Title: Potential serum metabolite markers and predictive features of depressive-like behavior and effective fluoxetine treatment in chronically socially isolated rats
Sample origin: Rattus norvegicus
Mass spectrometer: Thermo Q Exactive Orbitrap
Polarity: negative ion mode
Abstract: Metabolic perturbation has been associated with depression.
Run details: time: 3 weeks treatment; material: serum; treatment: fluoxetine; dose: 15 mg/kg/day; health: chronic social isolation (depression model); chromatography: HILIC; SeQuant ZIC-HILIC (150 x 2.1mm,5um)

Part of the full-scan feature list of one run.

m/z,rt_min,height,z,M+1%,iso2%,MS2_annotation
89.025,0.50,7.7e6,-,-,-,
61.988,0.55,1.4e6,-,-,-,
240.979,0.84,8.4e7,-,-,-,
293.179,0.84,5.4e7,1,16,-,C14H29O4S-
279.163,0.84,1.8e7,-,-,-,
265.148,0.84,1.4e7,-,-,-,
337.205,0.84,1.0e7,-,-,-,
309.174,0.84,3.4e6,1,14,-,
375.052,0.90,1.2e6,-,-,-,
397.226,0.90,7.3e5,-,-,-,
353.200,0.90,6.2e5,-,-,-,
230.997,0.95,1.6e8,-,-,-,
201.023,0.95,4.1e7,-,-,-,
151.041,0.95,3.2e7,-,-,-,
161.023,0.95,2.7e7,1,8,-,C7H4F3O-
325.184,0.95,6.3e6,-,-,-,C18H29O3S-
311.169,0.95,4.5e6,-,-,-,C11-LAS; C17H28O3S [M-H]-
309.074,0.95,2.8e6,1,19,-,
339.200,0.95,2.1e6,-,-,-,
335.223,0.95,1.1e6,-,-,-,
475.307,0.95,6.8e5,-,-,-,
129.057,1.01,2.1e7,-,-,-,
453.286,1.01,7.3e6,1,26,-,C25H41O7-
112.987,1.01,5.9e6,-,-,-,
137.026,1.01,3.6e6,-,-,-,
131.073,1.01,3.3e6,-,-,-,
178.052,1.01,2.8e6,-,-,-,
165.057,1.01,2.3e6,-,-,-,
187.098,1.01,2.1e6,-,-,-,
181.088,1.01,1.8e6,-,-,-,
144.047,1.01,1.2e6,-,-,-,
297.153,1.01,1.1e6,-,-,-,
132.869,1.01,9.1e5,-,-,-,
201.057,1.01,9.0e5,-,-,-,
351.218,1.01,7.4e5,-,-,-,
87.009,1.01,6.3e5,-,-,-,
89.025,1.07,1.4e7,1,3,-,
149.996,1.07,1.7e6,-,-,-,
197.809,1.07,1.7e6,-,-,-,
195.812,1.07,1.4e6,-,-,-,
91.004,1.07,9.8e5,-,-,-,
199.806,1.07,7.6e5,-,-,-,
160.843,1.07,6.8e5,-,-,-,
162.840,1.07,6.7e5,-,-,-,
185.119,1.18,3.4e6,1,11,-,
311.223,1.18,6.8e5,-,-,-,
157.088,1.24,9.7e5,-,-,-,
240.979,1.36,4.4e7,1,7,4,
161.023,1.36,3.9e6,1,8,-,
437.291,1.36,2.9e6,1,24,-,
131.073,1.36,2.8e6,-,-,-,
61.988,1.36,2.7e6,-,-,-,
229.145,1.36,1.8e6,-,-,-,
187.098,1.36,1.7e6,-,-,-,
391.285,1.36,1.1e6,-,-,-,
199.135,1.36,9.0e5,-,-,-,
129.057,1.41,3.2e7,1,7,-,
117.057,1.41,6.6e6,-,-,-,
137.026,1.41,5.5e6,-,-,-,
158.083,1.41,3.1e6,-,-,-,
165.057,1.41,2.7e6,1,10,-,
145.052,1.41,2.7e6,-,-,-,
104.044,1.41,2.6e6,-,-,-,
337.205,1.41,1.4e6,-,-,-,
173.083,1.47,8.8e6,-,-,-,
279.163,1.47,1.7e6,-,-,-,
129.021,1.47,1.5e6,-,-,-,
161.046,1.47,1.4e6,-,-,-,
230.997,1.53,7.9e8,-,-,-,
151.041,1.53,1.3e8,1,8,-,
178.052,1.53,6.5e7,-,-,-,
159.067,1.53,1.4e6,-,-,-,
79.957,1.53,8.1e5,-,-,-,
89.025,1.58,1.2e9,1,3,1,
201.023,1.58,3.2e7,-,-,-,
112.987,1.58,3.2e7,-,-,-,
147.067,1.58,2.6e6,-,-,-,
187.043,1.58,2.5e6,-,-,-,
116.908,1.58,1.6e6,-,-,-,
189.078,1.58,1.6e6,-,-,-,
118.905,1.58,1.5e6,-,-,-,
71.014,1.58,1.4e6,-,-,-,
217.072,1.58,8.7e5,-,-,-,
120.902,1.58,7.9e5,-,-,-,
131.036,1.63,2.4e7,1,5,-,
130.052,1.63,1.0e7,-,-,-,
87.046,1.63,7.8e6,-,-,-,
239.997,1.63,6.9e6,-,-,-,
115.041,1.63,6.1e6,1,4,-,
175.062,1.63,3.6e6,-,-,-,
87.009,1.63,2.6e6,-,-,-,
343.086,1.69,2.8e6,-,-,-,
204.067,1.69,1.4e6,-,-,-,
133.052,1.74,1.8e7,1,5,1,
218.104,1.79,2.2e7,-,-,-,
91.029,1.79,2.5e6,-,-,-,
129.021,1.79,2.4e6,-,-,-,
333.007,1.85,2.2e6,-,-,-,C15H9O7S-
61.988,1.85,1.5e6,-,-,-,
188.093,1.85,9.5e5,-,-,-,
321.043,1.90,2.7e6,1,15,-,
161.047,1.90,9.1e5,-,-,-,
89.025,1.96,2.3e8,1,4,-,
277.059,1.96,1.2e6,-,-,-,
241.083,1.96,7.3e5,-,-,-,
117.025,2.02,1.1e6,-,-,-,
117.024,2.02,8.2e5,-,-,-,
117.017,2.02,7.8e5,-,-,-,
117.021,2.07,1.3e8,1,4,1,
73.030,2.07,4.0e7,-,-,-,
235.046,2.07,2.8e6,1,9,-,
75.009,2.12,7.7e5,-,-,-,
116.037,2.23,1.4e6,1,4,-,
178.881,2.29,1.0e6,1,2,34,
211.029,2.34,5.9e6,1,6,-,
161.047,2.34,3.5e6,1,6,6,C6H9O5-
242.997,2.34,1.1e6,-,-,-,C9H7O6S-
181.052,2.40,5.5e6,1,10,-,
222.081,2.40,2.6e6,-,-,-,
89.025,2.45,1.0e8,1,4,-,
188.003,2.51,3.9e6,-,-,-,
253.018,2.51,9.5e5,-,-,-,C11H9O5S-
160.062,2.56,2.6e6,1,7,-,
87.009,2.62,1.5e7,1,2,-,
607.421,2.62,1.6e6,1,36,11,
233.013,2.62,6.9e5,-,-,-,
273.073,2.67,7.2e5,-,-,-,
579.390,2.73,4.9e6,1,37,7,C33H55O8-
115.005,2.73,1.5e6,1,4,-,
165.024,2.78,1.6e6,1,5,4,
133.052,2.78,1.4e6,1,7,-,
217.018,2.78,9.8e5,-,-,-,C8H9O5S-
337.054,2.84,2.4e6,1,13,-,
551.359,2.84,1.7e6,1,34,7,
226.018,2.89,3.9e6,1,9,4,
134.050,2.89,7.0e5,-,-,-,
128.037,2.95,2.8e7,1,6,1,
273.007,2.95,1.4e7,1,10,4,
242.997,2.95,3.9e6,1,9,4,C9H7O6S-
182.047,2.95,2.7e6,1,9,-,
464.301,2.95,1.8e6,1,30,5,
257.078,2.95,1.1e6,1,9,-,
193.051,2.95,1.1e6,1,9,-,
138.057,2.95,6.6e5,1,6,-,
119.051,2.95,6.1e5,-,-,-,
239.997,3.00,2.3e6,1,9,5,C9H6NO5S-
161.047,3.00,1.5e6,1,7,21,
215.104,3.00,1.2e6,1,11,-,C9H16N2O4 [M-H]-
160.045,3.00,7.7e5,-,-,-,
160.041,3.00,6.3e5,-,-,-,
242.013,3.16,8.5e5,1,11,-,
245.013,3.22,4.6e6,1,10,4,
110.977,3.27,2.4e6,-,-,-,
206.046,3.27,6.7e5,1,8,-,
126.906,3.38,3.4e7,-,-,-,
242.997,3.43,2.5e6,1,10,-,C9H7O6S-
119.036,3.48,8.5e7,1,5,1,
128.037,3.48,1.6e7,1,5,-,
246.992,3.48,1.4e7,1,7,4,
261.007,3.48,1.2e7,1,9,3,
226.018,3.48,9.3e6,1,9,5,
297.098,3.48,6.1e6,1,14,-,
120.039,3.48,4.2e6,1,3,-,
117.021,3.48,4.2e6,-,-,-,
333.007,3.48,2.7e6,1,16,-,
229.039,3.48,2.0e6,-,-,-,
73.030,3.48,1.8e6,-,-,-,
115.005,3.48,1.6e6,-,-,-,
133.052,3.48,1.6e6,-,-,-,
161.046,3.48,1.5e6,1,7,-,C6H9O5-
621.401,3.48,9.9e5,1,28,-,
225.088,3.48,8.4e5,-,-,-,
103.005,3.48,7.7e5,-,-,-,
181.051,3.48,7.7e5,-,-,-,
323.059,3.48,7.2e5,-,-,-,
160.045,3.48,6.3e5,-,-,-,
216.982,3.54,5.7e8,1,7,5,
89.025,3.54,1.5e8,1,3,1,
87.009,3.54,6.0e7,1,3,-,
137.026,3.54,3.3e7,1,9,1,
275.023,3.54,1.0e7,1,10,4,C10H11O7S-
61.988,3.54,1.0e7,-,-,-,
172.992,3.54,4.5e6,1,6,4,
167.036,3.54,2.8e6,1,7,-,
129.057,3.54,2.5e6,1,6,-,
93.035,3.54,2.2e6,-,-,-,
230.997,3.54,1.2e6,-,-,-,
147.031,3.54,1.2e6,-,-,-,C5H7O5-
273.007,3.54,1.1e6,-,-,-,
96.961,3.54,1.0e6,-,-,-,
126.937,3.54,9.5e5,-,-,-,
115.041,3.54,8.5e5,-,-,-,
122.977,3.54,7.1e5,-,-,-,
128.934,3.54,6.6e5,-,-,-,
112.987,3.54,6.3e5,-,-,-,
189.041,3.59,3.6e7,1,7,1,
194.046,3.59,1.6e7,1,10,-,4-Hydroxyhippuric acid; C9H9NO4 [M-H]-
242.013,3.59,8.8e6,1,11,4,
129.021,3.59,7.7e5,-,-,-,
216.898,3.59,7.1e5,-,-,-,
89.025,3.70,6.2e7,-,-,-,
87.010,3.75,3.5e6,-,-,-,
61.988,3.81,3.7e6,-,-,-,
146.047,3.81,3.4e6,1,6,-,
188.057,3.86,1.6e6,1,9,-,
61.988,3.92,1.3e7,1,0,1,
61.988,3.97,1.4e7,1,0,1,
187.043,3.97,2.4e6,1,6,-,
90.028,3.97,2.0e6,-,-,-,
147.031,3.97,1.4e6,-,-,-,C5H7O5-
88.041,3.97,8.9e5,1,12,-,
131.047,3.97,8.7e5,-,-,-,
194.042,3.97,7.5e5,-,-,-,
146.967,3.97,7.4e5,-,-,-,
265.068,3.97,7.3e5,1,10,-,
61.988,4.02,2.4e7,1,0,1,
217.053,4.02,1.9e6,1,6,1,
247.063,4.02,1.5e6,1,8,2,
89.024,4.02,9.5e5,-,-,-,
61.988,4.13,1.4e7,1,0,-,
87.009,4.24,4.3e6,-,-,-,
258.992,4.24,2.3e6,1,9,4,
498.289,4.24,2.2e6,1,28,4,
283.082,4.24,7.2e5,1,13,-,C13H15O7-
216.982,4.46,2.3e6,1,7,4,
327.072,4.51,1.2e6,1,16,-,
540.081,4.51,9.1e5,1,27,-,
212.003,4.68,7.7e7,1,8,4,
425.012,4.73,3.7e6,1,16,7,
672.075,4.73,2.6e6,1,29,16,
231.992,4.73,1.4e6,1,8,5,C7H6NO6S-
291.959,4.73,9.4e5,1,9,9,
655.048,4.73,7.0e5,1,31,16,
89.025,4.89,4.6e7,-,-,-,
89.025,5.00,5.2e7,-,-,-,
61.988,5.00,1.4e6,-,-,-,
174.042,5.00,1.1e6,1,7,-,
254.982,5.06,1.7e7,1,6,4,C6H7O9S-
89.025,5.22,4.7e7,1,4,-,
281.054,5.22,1.3e6,1,8,31,
245.078,5.22,1.1e6,1,10,1,
291.083,5.22,9.2e5,1,12,2,
175.026,5.27,1.0e7,1,7,1,C6H7O6-
87.009,5.27,5.4e6,-,-,-,
105.020,5.27,3.7e6,1,3,-,
61.988,5.27,1.9e6,-,-,-,
187.073,5.27,1.8e6,1,8,1,C7H11N2O4-
185.013,5.27,9.6e5,1,4,4,
147.031,5.27,6.2e5,-,-,-,C5H7O5-
89.025,5.33,5.4e7,1,3,-,
227.998,5.44,8.6e5,1,10,5,
279.039,5.49,6.5e6,1,11,32,
306.058,5.49,2.0e6,1,10,3,
333.094,5.49,1.9e6,1,13,2,
349.089,5.49,1.1e6,1,12,2,
419.094,5.49,8.0e5,1,20,5,
331.078,5.49,7.4e5,1,12,-,
243.062,5.55,1.2e7,1,10,1,
289.068,5.55,5.7e6,1,11,2,
222.992,5.55,1.9e6,1,7,4,
89.025,5.66,4.9e7,-,-,-,
239.997,5.66,4.5e6,1,10,4,
180.034,5.66,1.5e6,1,4,4,C5H10NO4S-
87.009,5.88,4.0e6,-,-,-,
326.124,5.88,1.2e6,1,14,2,
89.025,5.94,5.6e7,-,-,-,
512.268,5.94,1.1e6,1,28,-,C26H42NO7S-
217.083,6.05,2.5e6,1,9,1,
292.140,6.11,3.2e6,1,13,2,
61.988,6.11,1.6e6,-,-,-,
89.025,6.27,5.2e7,-,-,-,
232.976,6.27,1.7e6,1,6,4,C7H5O7S-
349.114,6.27,1.1e6,1,15,2,
188.987,6.43,1.4e6,1,6,5,C6H5O5S-
379.013,6.43,6.5e5,-,-,-,
149.046,6.49,3.2e6,1,5,1,
514.284,6.49,3.1e6,1,29,3,
417.119,6.55,4.4e6,1,22,3,C21H21O9-
91.004,6.55,6.6e5,-,-,-,
61.988,6.60,4.1e6,-,-,-,
213.976,6.60,2.4e6,2,18,-,
218.997,6.60,1.7e6,-,-,-,
209.067,6.66,2.6e7,1,8,1,
199.038,6.66,1.1e7,1,6,31,
87.009,6.66,5.0e6,-,-,-,
105.020,6.66,3.5e6,-,-,-,
253.093,6.66,1.9e6,1,10,-,
133.015,6.66,1.6e6,1,3,-,
226.057,6.66,1.5e6,1,6,-,
90.028,6.71,1.8e6,-,-,-,
216.099,6.71,7.0e5,1,10,-,C8H15N3O4 [M-H]-
87.009,6.87,2.8e6,-,-,-,
140.987,6.87,1.4e6,-,-,-,
514.284,6.93,8.8e5,1,28,-,
213.977,6.99,2.3e6,2,16,-,
885.550,6.99,1.9e6,1,48,16,
857.519,7.04,1.1e6,1,49,26,
240.019,7.10,1.1e6,1,6,-,
833.519,7.16,7.8e5,1,47,22,
89.025,7.32,5.6e7,1,3,-,
166.019,7.48,6.0e6,1,4,5,
205.979,7.54,4.8e6,2,18,-,
87.009,7.54,3.1e6,-,-,-,
810.529,7.54,8.0e5,1,49,-,
89.025,7.59,7.1e7,1,3,1,
457.236,7.59,6.3e5,1,24,-,
375.605,7.65,5.8e6,1,2,64,
373.607,7.65,4.0e6,1,2,-,
230.988,7.65,1.4e6,-,-,-,
232.986,7.65,1.3e6,-,-,-,
197.067,7.65,1.1e6,-,-,-,
151.062,7.65,9.8e5,1,5,-,
379.600,7.65,8.7e5,-,-,-,
294.688,7.70,6.5e6,1,4,95,
292.690,7.70,2.1e6,1,7,-,
298.684,7.70,2.0e6,1,4,11,
371.609,7.70,1.1e6,-,-,-,
80.917,7.76,4.5e7,-,-,-,
78.919,7.76,4.4e7,-,-,-,
177.870,7.76,4.1e6,-,-,-,
160.844,7.76,3.8e6,-,-,-,
175.872,7.76,2.2e6,-,-,-,
179.868,7.76,2.2e6,-,-,-,
158.846,7.76,1.9e6,-,-,-,
162.842,7.76,1.8e6,-,-,-,
274.822,7.76,1.4e6,-,-,-,
276.820,7.76,1.3e6,-,-,-,
91.004,7.76,1.2e6,1,3,-,
222.765,7.76,9.6e5,-,-,-,
373.773,7.76,8.0e5,-,-,-,
224.763,7.76,7.5e5,-,-,-,
300.009,7.76,7.1e5,-,-,-,
302.006,7.76,7.0e5,1,8,-,
460.283,7.87,1.0e6,-,-,-,
151.062,7.87,7.6e5,-,-,-,
436.283,7.92,2.6e6,-,-,-,C21H43NO6P-
87.010,7.92,2.5e6,-,-,-,
124.993,7.98,8.7e6,1,2,4,
500.278,7.98,4.6e6,1,24,-,
283.068,7.98,1.9e6,-,-,-,
89.025,8.03,6.5e7,1,3,-,
243.062,8.03,9.5e6,-,-,-,C9H11N2O6-
480.310,8.03,9.1e6,1,25,4,
476.278,8.03,6.8e6,1,23,-,
478.294,8.03,3.6e6,1,26,-,
619.289,8.03,1.5e6,1,30,7,
91.004,8.03,1.2e6,-,-,-,
153.032,8.03,7.9e5,-,-,-,
283.078,8.03,7.2e5,1,8,-,
256.059,8.03,6.9e5,-,-,-,
466.294,8.03,6.5e5,-,-,-,
346.081,8.03,6.2e5,-,-,-,
266.088,8.03,6.2e5,1,8,-,
452.278,8.09,6.3e6,1,22,3,LPE 16:0; C21H44NO7P [M-H]-
599.320,8.09,2.6e6,1,31,7,LPI 18:0; C27H53O12P [M-H]-
336.072,8.09,1.7e6,1,17,2,C15H14NO8-
571.289,8.14,7.5e5,1,25,-,LPI 16:0; C25H49O12P [M-H]-
103.041,8.14,6.7e5,-,-,-,
112.987,8.14,6.6e5,-,-,-,
87.009,8.20,2.3e6,-,-,-,
854.592,8.26,1.3e6,1,50,18,PC 38:4; C46H84NO8P [M+HCOO]-
826.561,8.32,2.0e6,1,50,-,
830.592,8.32,1.5e6,1,44,16,PC 36:2; C44H84NO8P [M+HCOO]-
286.104,8.32,1.4e6,-,-,-,
828.575,8.32,1.2e6,1,49,-,
802.561,8.37,5.1e6,1,46,21,PC 34:2; C42H80NO8P [M+HCOO]-
544.268,8.43,1.9e6,1,28,5,C26H43NO9P-
174.100,8.43,1.1e6,-,-,-,
209.067,8.43,9.0e5,1,8,-,
165.076,8.43,8.4e5,-,-,-,
194.104,8.48,7.7e6,1,8,-,
778.561,8.48,8.5e5,1,44,13,
818.555,8.48,6.7e5,1,43,14,
87.009,8.54,2.0e6,-,-,-,
269.088,8.54,1.4e6,1,10,-,
103.041,8.54,6.5e5,-,-,-,
215.033,8.59,3.8e6,-,-,-,
105.020,8.59,1.9e6,-,-,-,
111.021,8.59,1.3e6,1,3,-,
217.030,8.59,1.1e6,-,-,-,
119.036,8.59,9.0e5,1,4,-,
242.052,8.59,8.9e5,-,-,-,
71.014,8.59,8.0e5,-,-,-,
157.038,8.64,9.5e7,1,5,1,
114.032,8.64,9.4e6,-,-,-,
130.089,8.64,2.9e6,1,5,-,
87.009,8.64,2.9e6,-,-,-,
145.015,8.64,2.6e6,1,6,-,
155.011,8.64,2.5e6,1,6,-,
97.005,8.64,2.5e6,-,-,-,
193.014,8.64,1.6e6,-,-,-,
112.053,8.70,1.1e6,-,-,-,
133.015,8.70,8.6e5,-,-,-,
272.089,8.75,4.0e7,1,11,-,C10H14N3O6-
226.084,8.75,1.7e7,1,10,-,
90.028,8.75,2.4e6,-,-,-,
91.004,8.75,1.6e6,-,-,-,
149.047,8.75,1.6e6,1,5,2,
262.060,8.75,1.2e6,1,11,-,
112.987,8.75,8.1e5,1,3,-,
